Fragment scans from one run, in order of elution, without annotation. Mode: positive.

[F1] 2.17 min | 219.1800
91.0579,0.28
104.0639,0.08
105.0750,0.91
115.0569,0.52
116.0711,0.09
117.0746,0.23
119.0884,0.75
120.0900,0.12
120.9563,0.08
121.0647,0.15
121.1054,0.26
122.1124,0.12
127.0556,0.22
128.0678,0.45
129.0742,0.26
133.1056,1.00
134.1091,0.17
140.9447,0.08
141.0751,0.16
143.0916,0.24
145.1066,0.50
146.1109,0.48
147.1266,0.08
154.0752,0.14
155.0909,0.23
161.1049,0.32
161.1391,0.44
171.1182,0.17
173.0982,0.11
174.1051,0.08
175.0756,0.27
175.1555,0.12
187.1214,0.24
203.1525,0.84
204.1508,0.12
219.1810,0.58

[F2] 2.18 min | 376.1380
140.0533,0.18
167.0656,1.00
168.0689,0.11
185.0775,0.18
195.0655,0.03
213.0729,0.03
312.1159,0.02

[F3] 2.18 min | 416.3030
91.0579,0.04
119.0893,0.02
121.1053,0.02
161.1372,0.02
203.1490,0.41
204.1531,0.05
219.1807,1.00
220.1841,0.16

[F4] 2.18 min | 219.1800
77.0432,0.24
79.0581,0.14
90.0472,0.12
91.0579,0.82
92.0605,0.12
93.0731,0.23
103.0611,0.10
104.0643,0.10
105.0735,0.76
115.0608,0.14
117.0654,0.10
117.0765,0.20
119.0890,0.46
120.9584,0.18
121.1046,0.25
128.0652,0.17
129.0757,0.29
130.0825,0.31
131.0860,0.26
133.0767,0.11
133.1047,0.41
134.1125,0.10
141.0771,0.11
142.0826,0.10
143.0880,0.09
144.0937,0.12
145.1060,0.57
156.0981,0.09
161.1414,0.18
170.1144,0.11
173.1062,0.15
175.1569,0.22
187.1158,0.15
203.1474,1.00
204.1505,0.16
219.1763,0.10

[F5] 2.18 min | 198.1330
72.9421,0.05
78.9826,0.11
80.0682,0.05
89.0451,0.05
91.0581,1.00
92.0676,0.05
95.0625,0.05
106.0665,0.05
109.0498,0.05
110.0973,0.07
112.0336,0.11
115.0543,0.09
117.9335,0.08
130.0670,0.07
132.0531,0.05
138.9557,0.75
139.9523,0.09
140.0528,0.05
140.9611,0.05
141.0587,0.05
143.0681,0.05
143.0770,0.11
151.0641,0.06
155.0761,0.05
156.9672,0.25
157.9689,0.08
158.0893,0.09
170.0665,0.05
184.0736,0.07

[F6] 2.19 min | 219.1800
91.0585,0.30
103.0595,0.09
104.0660,0.16
105.0731,0.64
107.0892,0.24
110.0701,0.08
115.0594,0.35
117.0744,0.32
119.0891,0.89
120.9571,0.14
121.1074,0.32
127.0536,0.11
129.0720,0.22
131.0897,0.25
132.0938,0.21
133.1053,0.79
135.1191,0.12
143.0863,0.11
144.0880,0.17
144.1016,0.10
145.0665,0.12
145.1065,0.51
146.1096,0.18
147.0850,0.09
147.1199,0.41
155.0904,0.22
161.0999,0.27
161.1391,0.20
162.1462,0.08
173.1030,0.32
188.1109,0.11
189.1310,0.13
203.1478,1.00
204.1481,0.31
204.1591,0.09
219.1780,0.17

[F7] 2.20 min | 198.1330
65.0411,0.05
78.9877,0.05
91.0589,1.00
91.0918,0.05
113.9712,0.07
120.9471,0.05
127.0630,0.05
128.0529,0.05
130.0731,0.05
133.0763,0.07
135.1224,0.05
138.9599,0.30
139.9545,0.21
142.0670,0.05
142.1709,0.06
142.8507,0.25
144.0872,0.05
152.0908,0.05
154.0797,0.09
155.0957,0.05
156.0910,0.05
156.9748,0.24
166.0780,0.05
168.0697,0.08
171.1074,0.06
172.1043,0.06
174.9837,0.06

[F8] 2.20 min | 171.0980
52.0324,0.03
65.0458,0.03
66.0378,0.03
73.9401,0.03
77.0427,0.54
78.0463,0.08
89.0431,0.14
91.0577,0.20
91.8893,0.03
93.0509,0.05
97.0691,0.02
101.0419,0.03
102.0482,0.07
103.0579,1.00
103.1053,0.02
104.0531,0.56
105.0535,0.05
115.0586,0.34
116.0517,0.14
117.0581,0.03
117.0714,0.12
118.0792,0.04
127.0562,0.09
128.0591,0.11
129.0619,0.03
130.0725,0.12
133.1483,0.04
142.0673,0.14
143.0757,0.11
143.0888,0.02
144.0694,0.04
144.0860,0.21
156.0741,0.06
169.0794,0.06
171.0968,0.54

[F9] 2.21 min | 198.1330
71.0705,0.06
72.9493,0.04
73.0001,0.05
77.0397,0.07
78.9875,0.08
89.0441,0.04
91.0569,1.00
92.0631,0.04
93.0667,0.08
96.9665,0.09
114.0403,0.05
115.0590,0.05
121.9462,0.04
123.0851,0.05
130.0694,0.04
133.9581,0.04
138.9586,0.63
142.0708,0.05
142.9633,0.04
143.0788,0.16
154.0779,0.04
155.0955,0.14
156.9753,0.05
158.9729,0.04
165.0708,0.04
168.0780,0.04
182.9928,0.04

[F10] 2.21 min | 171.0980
77.0413,0.33
88.0256,0.02
89.0397,0.14
90.0478,0.02
91.0580,0.16
91.0743,0.04
92.0625,0.03
93.0455,0.04
102.0497,0.08
103.0585,1.00
104.0543,0.38
104.0692,0.06
105.0594,0.06
115.0583,0.29
116.0528,0.19
117.0561,0.04
117.0697,0.02
117.0847,0.04
126.0226,0.04
127.0573,0.05
128.0554,0.11
129.0625,0.06
130.0712,0.15
134.0608,0.05
142.0714,0.04
143.0768,0.06
144.0870,0.20
145.0904,0.05
154.0727,0.02
169.0833,0.07
171.0977,0.58

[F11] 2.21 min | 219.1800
91.0592,0.71
92.0603,0.18
103.0583,0.29
105.0727,0.49
106.0767,0.16
107.0470,0.13
107.0888,0.19
115.0584,0.37
117.0767,0.12
118.9250,0.19
119.0891,0.64
120.0929,0.12
121.1058,0.55
121.1163,0.13
128.0655,0.11
128.0735,0.12
129.0731,0.40
130.0796,0.23
132.0957,0.14
133.1044,1.00
135.0873,0.18
140.9621,0.38
141.0720,0.22
142.0540,0.13
143.0895,0.23
145.1053,0.84
146.0704,0.18
146.1165,0.13
157.1084,0.11
161.1033,0.23
173.1006,0.27
174.1108,0.22
185.1371,0.14
203.1349,0.48
203.1503,0.88
219.1794,0.36

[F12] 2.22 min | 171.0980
66.0339,0.03
66.0402,0.03
72.9412,0.02
77.0418,0.41
90.0047,0.02
91.0593,0.22
101.0415,0.05
102.0496,0.16
103.0583,1.00
104.0541,0.82
105.0562,0.07
107.0963,0.02
115.0581,0.41
116.0577,0.25
117.0768,0.10
128.0468,0.02
128.0607,0.15
129.0774,0.05
130.0683,0.16
143.0769,0.15
144.0869,0.16
145.0843,0.05
146.0689,0.02
155.0662,0.08
156.0650,0.02
156.0790,0.04
157.0772,0.06
169.0780,0.18
171.0974,0.76

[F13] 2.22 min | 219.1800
79.0572,0.12
91.0591,1.00
93.0722,0.25
105.0736,0.69
106.0747,0.15
115.0588,0.14
118.0743,0.16
119.0887,0.14
120.9601,0.19
121.1059,0.14
122.9550,0.13
128.0653,0.25
129.0709,0.18
130.0797,0.17
131.0851,0.26
133.1043,0.54
134.1063,0.09
138.9654,0.22
141.0714,0.14
142.0871,0.12
145.1043,0.78
146.0763,0.12
146.1159,0.27
147.1198,0.15
152.0633,0.09
155.0852,0.11
158.0757,0.10
158.9565,0.14
160.1328,0.33
161.0996,0.14
161.1341,0.08
175.1519,0.13
189.1336,0.12
193.1259,0.15
203.1487,0.46
204.1525,0.20

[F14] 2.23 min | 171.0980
65.0441,0.02
66.0379,0.12
77.0439,0.52
77.0540,0.11
78.0457,0.03
79.0561,0.02
85.0527,0.03
89.0419,0.11
91.0556,0.08
92.0617,0.02
93.0489,0.14
102.0501,0.20
103.0579,1.00
104.0547,0.66
104.0915,0.02
105.0598,0.03
107.1398,0.02
113.8573,0.06
115.0595,0.20
116.0549,0.14
116.0695,0.05
117.0753,0.15
127.0577,0.04
128.0556,0.07
128.0704,0.07
130.0681,0.22
131.0667,0.05
142.0536,0.02
143.0755,0.17
144.0856,0.22
145.0900,0.03
156.0593,0.08
156.0754,0.06
158.0816,0.02
169.0777,0.25
171.0960,0.42

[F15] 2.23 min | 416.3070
91.0575,0.03
161.1351,0.02
203.1490,0.35
204.1528,0.03
219.1806,1.00
220.1837,0.13

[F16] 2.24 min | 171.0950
70.0707,0.10
72.9437,0.06
77.0404,0.55
89.0449,0.29
91.0563,0.26
102.0552,0.13
103.0603,0.96
104.0549,1.00
113.0059,0.06
114.0452,0.06
115.0422,0.26
115.0581,0.71
116.0617,0.32
117.0618,0.35
117.0749,0.10
118.0815,0.05
127.0547,0.05
128.0540,0.17
128.0669,0.07
129.0656,0.06
130.0632,0.07
131.0634,0.08
143.0764,0.30
144.0839,0.36
154.0638,0.05
154.0724,0.05
155.0567,0.09
156.0727,0.05
169.0806,0.05
171.0943,0.60

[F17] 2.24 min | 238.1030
77.0402,0.05
91.0567,0.11
108.0683,0.33
108.0962,0.05
113.0398,0.05
115.0519,0.07
118.0689,0.05
119.0892,0.05
128.0577,0.05
131.0828,0.05
133.9143,0.05
138.9520,0.07
139.9682,0.06
140.0556,0.58
141.0541,0.10
142.0560,0.05
142.0710,0.12
143.0744,0.09
145.0880,0.06
154.9094,0.05
156.0805,0.05
159.0762,0.05
164.0397,0.05
167.0646,1.00
168.0535,0.13
168.0701,0.05
169.0858,0.06
169.1207,0.10
181.0806,0.05
185.0801,0.32
192.0793,0.05
193.0787,0.05
199.1240,0.07
206.8186,0.05
216.0693,0.08
218.0835,0.05

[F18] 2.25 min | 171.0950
70.0709,0.05
72.9429,0.09
75.0249,0.17
77.0419,0.17
89.0484,0.06
90.0488,0.07
91.0563,0.36
92.9070,0.16
102.0539,0.12
103.0576,0.74
104.0564,0.14
114.0348,0.06
115.0570,0.52
116.0547,0.13
116.0651,0.12
117.0703,0.11
119.0632,0.06
120.0538,0.08
128.0506,0.12
128.0648,0.05
129.0600,0.06
130.0670,0.05
132.0401,0.07
144.0862,0.27
153.0593,0.08
155.0655,0.21
171.0952,1.00

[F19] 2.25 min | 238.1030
106.0667,0.06
115.0573,0.06
117.0654,0.13
119.0816,0.06
120.0502,0.09
121.0769,0.38
124.1034,0.08
132.9127,0.06
140.0532,0.44
140.9620,0.06
141.0636,0.20
141.0723,0.06
142.0718,0.06
146.1037,0.13
149.0790,0.08
149.9112,0.06
151.0506,0.06
155.0716,0.11
161.0824,0.14
166.0551,0.06
167.0655,1.00
168.0807,0.06
170.0718,0.06
176.1148,0.07
179.1079,0.06
185.0768,0.19
190.0731,0.14
191.0643,0.15
194.1096,0.07
194.1567,0.09
195.0871,0.06
196.0932,0.10
199.1238,0.09
201.0660,0.07
208.0996,0.07
215.0938,0.12

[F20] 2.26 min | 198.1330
72.9453,0.07
80.0522,0.28
81.0491,0.14
91.0589,1.00
94.0773,0.06
98.0487,0.07
103.0623,0.07
104.9441,0.06
107.0667,0.12
115.0571,0.24
116.0527,0.06
117.0752,0.10
119.0619,0.06
119.0747,0.12
120.0900,0.08
120.9574,0.08
121.0790,0.13
122.0162,0.06
122.0835,0.12
122.9507,0.06
126.0498,0.06
128.0619,0.72
130.0714,0.17
131.0799,0.06
138.9551,0.25
140.9607,0.11
141.0607,0.08
143.0786,0.21
155.0809,0.09
156.0797,0.12
167.0772,0.15
168.0781,0.19
169.0748,0.08
182.0730,0.17
183.1010,0.50
184.1047,0.13

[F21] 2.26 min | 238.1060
94.0432,0.06
97.0197,0.06
99.9580,0.06
120.0525,0.05
122.0653,0.06
123.1137,0.06
127.0564,0.06
129.0564,0.05
129.1075,0.05
133.9117,0.05
138.0601,0.06
139.0611,0.05
140.0514,0.86
141.0592,0.14
143.0708,0.21
144.0462,0.08
145.1054,0.08
149.0943,0.05
150.0375,0.08
159.8957,0.24
162.0134,0.08
166.0491,0.08
167.0643,1.00
167.0899,0.10
173.0481,0.11
176.1186,0.06
184.1031,0.06
185.0843,0.08
190.1206,0.05
195.0972,0.06
196.0998,0.10
218.0857,0.10
219.9314,0.06
220.1238,0.06
224.1690,0.05
225.1052,0.05

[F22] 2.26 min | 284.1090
140.0537,0.42
141.0587,0.04
167.0655,1.00
168.0687,0.09
185.0764,0.15
186.0804,0.02
195.0611,0.03

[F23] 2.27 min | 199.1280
80.0489,0.15
89.0457,0.09
91.0550,0.15
91.0616,0.13
102.0490,0.19
103.0458,0.14
103.0623,0.14
107.0585,0.29
107.0681,0.24
115.0562,0.12
117.0610,0.12
119.0676,0.15
121.0828,0.82
122.9574,0.08
125.0763,0.07
127.0590,0.21
128.0665,0.86
128.0920,0.15
129.0715,0.47
138.9531,0.07
138.9610,0.07
139.0955,0.16
142.0759,0.17
143.0762,0.40
158.0985,0.07
167.0769,0.07
168.0665,0.07
170.0930,0.15
180.0844,0.09
182.0927,0.11
183.0965,1.00
184.0948,0.22
184.1089,0.13
197.1102,0.11
197.1280,0.07
199.1249,0.87

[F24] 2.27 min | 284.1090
140.0544,0.46
141.0581,0.07
167.0655,1.00
168.0700,0.08
185.0764,0.18
186.0796,0.04

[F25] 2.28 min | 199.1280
67.0437,0.07
68.0548,0.07
76.9227,0.07
77.0425,0.08
79.0563,0.21
80.0484,0.06
81.0450,0.08
91.0594,0.55
103.0580,0.14
104.0535,0.11
107.0647,0.21
115.0569,0.19
116.0675,0.22
120.0771,0.08
121.0777,0.42
122.9504,0.07
127.0412,0.15
127.0559,0.52
128.0649,1.00
128.0748,0.24
129.0700,0.14
130.0668,0.18
139.0484,0.06
142.9435,0.10
144.0888,0.09
156.0983,0.05
158.0981,0.09
167.0781,0.14
168.0710,0.10
171.1026,0.07
180.0886,0.09
182.0992,0.07
183.0954,0.36
184.1049,0.25
197.1099,0.06
199.1292,0.35

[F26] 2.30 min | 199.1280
78.9869,0.20
80.0533,0.32
91.0561,0.36
92.0615,0.12
94.0665,0.11
103.0585,0.10
104.0492,0.35
105.0594,0.18
106.0370,0.06
107.0619,0.11
108.0672,0.12
109.0716,0.06
115.0584,0.28
117.0721,0.12
120.9561,0.12
121.0809,0.60
127.0607,0.16
128.0668,1.00
129.0756,0.27
130.0670,0.18
138.9543,0.32
138.9647,0.21
140.0633,0.10
141.0821,0.07
142.0691,0.13
143.0798,0.30
154.0735,0.13
156.9664,0.19
165.0545,0.08
166.0670,0.06
167.0753,0.06
170.0817,0.11
183.0972,0.48
184.1016,0.24
197.1109,0.40
199.1276,0.19

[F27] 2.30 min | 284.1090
79.0608,0.03
140.0542,0.58
141.0549,0.04
166.0567,0.04
167.0654,1.00
168.0674,0.15
185.0760,0.17
186.0744,0.02
195.0646,0.04
198.9352,0.02

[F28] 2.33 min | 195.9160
55.9350,0.06
72.9418,0.04
81.0737,0.04
93.0507,0.04
94.0705,0.04
96.9660,0.04
105.0553,0.04
107.0699,0.04
108.0609,0.09
108.0739,0.04
114.9683,0.04
115.0512,0.12
115.0643,0.08
120.9463,0.04
120.9617,0.04
126.0823,0.06
128.0692,0.08
129.0716,0.15
138.9567,1.00
138.9871,0.04
141.0702,0.04
156.0852,0.04
156.9631,0.08
157.9662,0.04
158.9657,0.04
167.0799,0.05
181.0837,0.04
182.0894,0.05
182.1095,0.10
183.0912,0.08

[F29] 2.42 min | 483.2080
116.0596,0.04
135.0582,0.05
154.0842,0.13
168.0646,0.06
174.0440,0.05
208.0596,0.05
211.0778,0.05
226.0354,0.06
239.0518,0.07
242.1188,0.06
253.1998,0.05
254.1175,0.08
263.0891,0.06
267.1503,0.05
281.1027,0.05
282.0924,0.29
282.1082,0.25
282.1122,0.10
283.1062,0.12
284.0971,0.05
293.0938,0.06
310.1011,1.00
311.1230,0.10
324.0966,0.12
328.0951,0.07
328.1136,0.07
329.1107,0.05
338.0913,0.13
348.8164,0.12
349.7869,0.05
370.1390,0.06
383.2079,0.05
407.7901,0.06
410.8077,0.05
424.1797,0.05
442.9417,0.05

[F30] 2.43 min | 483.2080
70.0695,0.21
117.0608,0.05
125.0622,0.05
127.0814,0.05
158.0614,0.05
167.0648,0.04
169.0707,0.05
195.1196,0.05
210.8783,0.05
236.0770,0.04
239.0538,0.04
270.1152,0.12
280.0759,0.04
280.8893,0.04
282.1100,0.18
282.1296,0.12
283.1053,0.05
283.1180,0.05
285.8696,0.06
292.0895,0.05
299.7808,0.04
310.1055,1.00
310.3143,0.04
311.1101,0.21
314.0303,0.04
327.8471,0.05
338.1022,0.13
340.1750,0.05
347.8273,0.10
349.8198,0.09
356.1114,0.05
365.1089,0.05
370.3298,0.05
420.8550,0.04
441.8190,0.05
483.2100,0.21

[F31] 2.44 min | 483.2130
107.0882,0.05
118.0701,0.07
132.0849,0.08
136.0656,0.11
136.0883,0.07
145.9699,0.06
159.0403,0.06
184.0734,0.09
204.0684,0.05
242.1633,0.06
242.9597,0.15
255.0930,0.10
257.0520,0.14
279.0847,0.05
281.1804,0.05
282.1050,0.32
283.1128,0.17
284.0971,0.06
284.1210,0.06
284.8227,0.05
291.0851,0.06
292.0905,0.18
293.1006,0.05
301.7840,0.06
310.1051,1.00
311.1014,0.08
312.1228,0.14
321.2274,0.12
328.1168,0.13
338.1035,0.17
395.1204,0.07

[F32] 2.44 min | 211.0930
114.0484,0.02
115.0583,0.61
116.0587,0.04
139.0573,0.05
140.0535,0.40
141.0518,0.06
142.0696,0.06
143.0664,0.02
166.0699,0.11
167.0648,0.30
168.0727,0.25
169.0806,1.00
170.0863,0.06
192.0757,0.14
193.0809,0.51
194.0847,0.08
211.0909,0.09

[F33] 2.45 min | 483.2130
97.0493,0.04
140.1071,0.04
141.0747,0.06
167.0886,0.05
173.0720,0.05
183.0395,0.05
207.1190,0.06
209.0470,0.07
212.1298,0.05
220.1512,0.04
225.1072,0.12
242.0532,0.06
255.0991,0.11
282.1049,0.43
297.2239,0.05
307.8405,0.05
310.1026,1.00
311.1046,0.13
312.1054,0.05
327.2255,0.04
337.1359,0.04
365.7638,0.05
425.8016,0.10
483.2098,0.56

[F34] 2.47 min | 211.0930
113.0413,0.02
115.0586,0.59
116.0598,0.06
139.0586,0.06
140.0542,0.39
141.0561,0.06
142.0695,0.07
166.0694,0.11
167.0662,0.25
168.0724,0.22
169.0810,1.00
170.0845,0.09
192.0744,0.16
193.0817,0.57
194.0837,0.08
211.0919,0.09

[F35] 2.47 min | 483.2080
86.1022,0.06
97.1033,0.07
110.0767,0.04
119.0871,0.04
120.0799,0.06
155.0689,0.19
158.9870,0.05
206.0847,0.04
209.1382,0.04
212.2406,0.04
219.9672,0.04
241.1876,0.09
255.0897,0.04
283.0891,0.04
285.1192,0.06
307.1443,0.08
310.1094,0.13
311.1141,0.12
313.1064,0.04
324.1547,0.05
325.0362,0.04
347.8439,0.05
365.8282,0.04
423.1834,0.04
425.8068,0.05
483.2075,1.00

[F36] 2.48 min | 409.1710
84.0828,0.04
85.1095,0.02
118.0657,0.02
120.0245,0.03
121.0296,0.02
126.9606,0.02
133.0598,0.03
137.0811,0.02
145.0757,0.03
151.0802,0.04
176.1539,0.02
182.0884,0.03
184.1126,0.02
197.1414,0.02
211.8875,0.02
221.9735,0.02
232.0412,0.05
253.1864,0.03
270.8604,0.03
273.8646,0.04
277.9014,0.02
278.8829,0.03
289.1115,0.15
291.8317,0.03
294.2906,0.02
295.0968,0.02
296.9067,0.02
301.0872,0.02
332.7961,0.03
338.8627,0.15
340.8674,0.05
356.8880,0.02
362.7000,0.02
388.3615,0.03
409.1717,1.00

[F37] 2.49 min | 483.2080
83.0497,0.04
84.0478,0.07
100.1159,0.05
102.0591,0.07
109.0951,0.05
117.0605,0.05
121.0388,0.05
121.0718,0.05
133.1129,0.19
135.0869,0.06
154.0674,0.08
163.0236,0.07
167.0648,0.04
206.0261,0.05
238.1168,0.05
245.0834,0.06
245.1322,0.05
265.1096,0.04
281.1660,0.05
282.1010,0.06
298.9904,0.05
310.1030,0.34
324.7818,0.18
326.1194,0.06
338.1013,0.08
339.0711,0.04
351.2139,0.07
407.7764,0.05
423.1726,0.05
424.1804,0.05
448.1223,0.05
478.2734,0.15
483.2140,1.00

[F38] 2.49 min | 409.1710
70.0718,0.12
77.0403,0.16
84.0828,0.12
123.1170,0.25
136.1152,0.13
154.0821,0.12
159.0653,0.13
162.0234,0.17
177.1697,0.11
195.0633,0.13
197.0993,0.11
198.9213,0.24
205.1488,0.14
211.8826,0.19
217.0909,0.18
230.2550,0.12
249.8876,0.11
265.0959,0.11
266.0721,0.27
275.0494,0.11
287.8571,0.15
289.8520,0.11
290.0197,0.14
290.8293,0.11
291.8539,0.11
293.1372,0.20
298.1381,0.12
307.0085,0.13
338.8592,1.00
339.8719,0.16
340.8548,0.11
349.1670,0.14
356.8589,0.38
356.8748,0.21
357.8603,0.23
379.1416,0.11

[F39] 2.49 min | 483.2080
77.0414,0.05
86.1002,0.05
117.0547,0.05
128.1132,0.05
129.1019,0.08
178.0024,0.05
199.1249,0.05
234.0945,0.05
248.1983,0.05
253.1209,0.05
261.1442,0.09
282.1006,0.05
284.0881,0.12
290.2773,0.05
298.0773,0.24
310.1053,0.32
311.1102,0.05
312.1240,0.05
313.2855,0.05
323.2273,0.05
324.7658,0.05
347.1642,0.05
349.8174,0.12
349.8391,0.05
367.1643,0.05
407.7973,0.05
418.1319,0.05
424.9309,0.05
425.8153,0.05
483.2140,1.00

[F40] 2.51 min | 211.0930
113.0413,0.02
115.0584,0.58
116.0606,0.05
139.0592,0.08
140.0540,0.41
141.0593,0.07
142.0686,0.06
166.0684,0.09
167.0661,0.27
168.0728,0.25
169.0812,1.00
170.0842,0.08
192.0736,0.17
193.0815,0.64
194.0841,0.06
211.0915,0.11
